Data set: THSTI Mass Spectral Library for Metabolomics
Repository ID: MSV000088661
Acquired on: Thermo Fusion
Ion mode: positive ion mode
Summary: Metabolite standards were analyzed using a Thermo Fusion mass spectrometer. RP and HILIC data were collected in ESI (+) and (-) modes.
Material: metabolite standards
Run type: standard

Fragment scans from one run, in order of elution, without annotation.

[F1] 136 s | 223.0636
- 87.0716;25
- 103.0114;22
- 125.9059;24
- 209.0132;100

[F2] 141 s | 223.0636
- 57.0509;24
- 86.9827;37
- 205.2447;27
- 209.0126;100

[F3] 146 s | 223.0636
- 50.0734;21
- 57.0861;22
- 65.0742;23
- 80.8940;20
- 90.0528;22
- 136.1345;26
- 209.0132;100

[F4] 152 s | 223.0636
- 84.9603;30
- 91.0579;26
- 109.0761;22
- 152.0405;20
- 209.0132;100
- 211.7571;30

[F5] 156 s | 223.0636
- 56.9614;19
- 68.9965;18
- 80.9920;18
- 133.9563;19
- 134.8472;21
- 135.9562;18
- 150.1444;20
- 175.0992;19
- 185.1360;19
- 200.0377;21
- 209.0033;20
- 209.0131;100

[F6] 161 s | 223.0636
- 56.9701;21
- 72.9406;22
- 149.0244;33
- 209.0136;100

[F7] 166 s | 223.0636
- 60.0640;23
- 81.0943;23
- 124.1330;25
- 180.0327;22
- 209.0133;100
- 211.8295;26

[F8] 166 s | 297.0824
- 52.9835;8
- 85.9037;7
- 104.8954;9
- 111.9122;8
- 116.1047;8
- 126.9472;8
- 162.8132;11
- 211.7956;9
- 267.0013;43
- 273.8757;9
- 283.0305;100

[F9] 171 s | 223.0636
- 72.2300;20
- 75.9697;19
- 82.1878;14
- 93.4016;19
- 98.4817;17
- 117.4473;19
- 173.5201;100
- 209.0131;31

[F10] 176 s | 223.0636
- 50.2495;14
- 51.5427;18
- 54.5426;18
- 57.1619;17
- 64.6192;17
- 127.4023;16
- 135.6210;21
- 173.5246;100
- 217.4194;17

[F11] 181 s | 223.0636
- 55.0769;20
- 62.0314;22
- 76.8734;20
- 91.0578;24
- 111.8880;22
- 209.0131;100
- 218.9090;26

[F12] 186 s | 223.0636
- 51.0573;22
- 153.0412;24
- 207.0339;24
- 209.0133;100

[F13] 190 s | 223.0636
- 51.2773;6
- 53.2620;7
- 62.6674;7
- 65.4314;5
- 66.8677;6
- 73.3713;7
- 76.6042;6
- 135.8159;7
- 173.5210;100
- 173.5300;13
- 201.9166;6
- 203.9371;8
- 209.0133;29

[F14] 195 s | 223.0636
- 87.9449;59
- 108.0170;51
- 167.9802;44
- 203.1361;60
- 209.0126;100

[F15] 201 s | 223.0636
- 63.9591;21
- 88.9449;21
- 137.9537;24
- 189.8152;22
- 191.8223;22
- 195.0929;23
- 203.0649;21
- 204.1947;18
- 209.0134;100

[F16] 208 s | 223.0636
- 52.9190;58
- 54.0287;54
- 55.0555;57
- 109.8907;62
- 149.0246;69
- 209.0133;100

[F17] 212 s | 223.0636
- 71.9366;25
- 75.8953;24
- 155.0509;26
- 209.0025;27
- 209.0128;100

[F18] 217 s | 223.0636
- 58.9599;48
- 65.9227;50
- 84.0807;48
- 98.8676;50
- 209.0128;100
- 211.8882;52

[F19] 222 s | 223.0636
- 60.9305;43
- 91.0580;41
- 131.9875;54
- 209.0121;100
- 212.9534;47

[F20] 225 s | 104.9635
- 52.0591;5
- 86.9933;8
- 90.9484;7
- 91.0576;100
- 95.0500;25
- 103.0550;7

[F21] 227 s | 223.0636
- 51.9892;43
- 65.0476;42
- 78.9766;41
- 79.0777;47
- 91.0580;49
- 131.9878;57
- 198.0389;43
- 209.0127;100

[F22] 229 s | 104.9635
- 54.0113;6
- 64.9211;6
- 86.9933;8
- 91.0576;100
- 95.0501;25
- 96.9685;5
- 103.0548;6

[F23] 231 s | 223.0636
- 91.9802;51
- 131.9877;61
- 136.8978;58
- 152.9796;66
- 209.0130;100

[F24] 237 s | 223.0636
- 50.0498;58
- 52.8942;58
- 52.9045;57
- 66.0266;59
- 73.8860;64
- 79.0651;71
- 127.8313;64
- 129.8422;66
- 209.0126;100

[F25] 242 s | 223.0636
- 51.0090;45
- 91.9562;67
- 158.0555;45
- 191.1950;44
- 209.0131;100

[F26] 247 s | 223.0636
- 54.9475;62
- 76.9537;70
- 90.9483;84
- 131.9876;72
- 135.0555;70
- 177.0665;76
- 209.0132;100

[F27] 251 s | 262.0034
- 52.9210;30
- 61.0806;24
- 62.0750;23
- 107.0737;47
- 181.0199;100
- 185.0884;26
- 216.1573;28

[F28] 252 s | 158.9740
- 84.9600;50
- 86.9934;30
- 90.9482;9
- 99.0297;10
- 105.0041;30
- 117.0399;100
- 130.9827;9
- 135.0511;30
- 144.9981;10
- 146.0276;6

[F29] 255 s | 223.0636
- 51.0477;46
- 51.9596;46
- 57.9096;62
- 111.8773;49
- 118.8575;50
- 135.0559;73
- 177.0667;56
- 209.0128;100

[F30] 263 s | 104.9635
- 81.0010;15
- 90.9484;12
- 91.0576;100
- 93.0373;6
- 95.0166;15
- 95.0497;4
- 96.9960;18
- 103.0548;4

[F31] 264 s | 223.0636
- 86.8642;35
- 131.9872;100
- 143.0121;36
- 144.9865;44
- 152.1988;38
- 158.1495;36
- 202.0608;35
- 209.0127;45

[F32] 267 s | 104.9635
- 58.9664;3
- 69.9483;4
- 81.0009;14
- 89.1257;3
- 90.9484;15
- 91.0576;100
- 93.0371;5
- 95.0167;22
- 95.0500;18
- 96.9959;21

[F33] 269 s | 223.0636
- 61.9588;54
- 76.9386;52
- 96.1006;56
- 131.9878;60
- 149.0244;60
- 209.0136;100
- 212.9819;66

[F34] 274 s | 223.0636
- 131.9875;100
- 149.9602;72
- 192.2434;83
- 200.1684;85

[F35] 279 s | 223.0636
- 74.0183;50
- 91.0918;54
- 107.8655;49
- 131.9873;73
- 158.8638;54
- 209.0130;100
- 212.1776;63

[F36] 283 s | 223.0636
- 70.0071;58
- 91.9561;68
- 123.9670;69
- 131.9510;60
- 131.9879;67
- 149.0243;100
- 163.1674;67
- 185.9958;75
- 202.9622;76
- 209.0127;93

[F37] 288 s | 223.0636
- 50.0387;48
- 91.9560;54
- 131.9878;52
- 146.0018;45
- 188.0937;51
- 200.1467;46
- 209.0123;100

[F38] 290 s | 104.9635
- 69.9311;3
- 81.0008;8
- 87.0454;3
- 90.9482;9
- 91.0576;100
- 93.0372;12
- 95.0167;19
- 95.0468;4
- 95.0498;8
- 96.9960;20
- 103.0553;3

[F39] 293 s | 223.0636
- 65.0537;67
- 71.0609;57
- 91.9560;68
- 100.1036;63
- 119.1492;60
- 131.9876;100
- 209.0130;59

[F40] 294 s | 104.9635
- 50.9923;3
- 53.9074;3
- 58.0581;3
- 81.0008;10
- 84.8661;4
- 90.9483;7
- 91.0575;100
- 93.0372;7
- 95.0167;20
- 95.0497;6
- 96.9960;17

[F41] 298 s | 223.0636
- 53.3905;6
- 56.2849;7
- 63.5237;7
- 72.3167;6
- 74.6070;6
- 75.4772;7
- 82.6667;7
- 91.4659;7
- 91.9561;8
- 102.3114;6
- 105.3254;6
- 135.4464;6
- 147.9406;6
- 157.4919;9
- 173.5244;100
- 199.6899;7
- 203.3873;7

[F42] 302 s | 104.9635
- 81.0009;18
- 90.9482;8
- 91.0581;100
- 93.0373;4
- 95.0167;21
- 95.0496;10
- 96.9954;27

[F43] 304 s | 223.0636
- 50.9475;84
- 90.9200;73
- 127.9047;81
- 131.9875;100
- 138.9332;90
- 147.0694;70

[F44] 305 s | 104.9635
- 81.0009;19
- 90.9483;8
- 91.0581;100
- 93.0371;6
- 95.0166;24
- 95.0499;4
- 96.9959;19

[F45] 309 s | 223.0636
- 52.9233;62
- 91.9561;75
- 131.9879;100
- 157.1146;70

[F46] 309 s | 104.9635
- 61.0383;4
- 81.0010;18
- 90.9482;7
- 91.0576;100
- 93.0374;17
- 95.0166;22
- 95.0498;8
- 96.9813;3
- 96.9960;24

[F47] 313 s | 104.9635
- 69.9803;3
- 79.0215;3
- 81.0009;12
- 90.9483;5
- 91.0576;100
- 93.0373;5
- 95.0167;13
- 95.0498;11
- 96.9960;17

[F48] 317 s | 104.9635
- 65.5837;6
- 68.4768;5
- 76.3505;6
- 86.1779;6
- 86.6319;6
- 88.1356;6
- 88.8276;5
- 91.0581;100
- 95.0499;12

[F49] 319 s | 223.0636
- 51.0760;65
- 64.0380;65
- 66.9571;53
- 73.0350;49
- 102.0088;50
- 131.9875;100
- 212.0793;67

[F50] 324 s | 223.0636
- 101.8803;67
- 131.9878;100
- 135.1423;51
- 151.1738;55

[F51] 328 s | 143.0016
- 84.9604;100
- 102.9709;12
- 105.0039;11
- 114.0749;6
- 122.0579;5
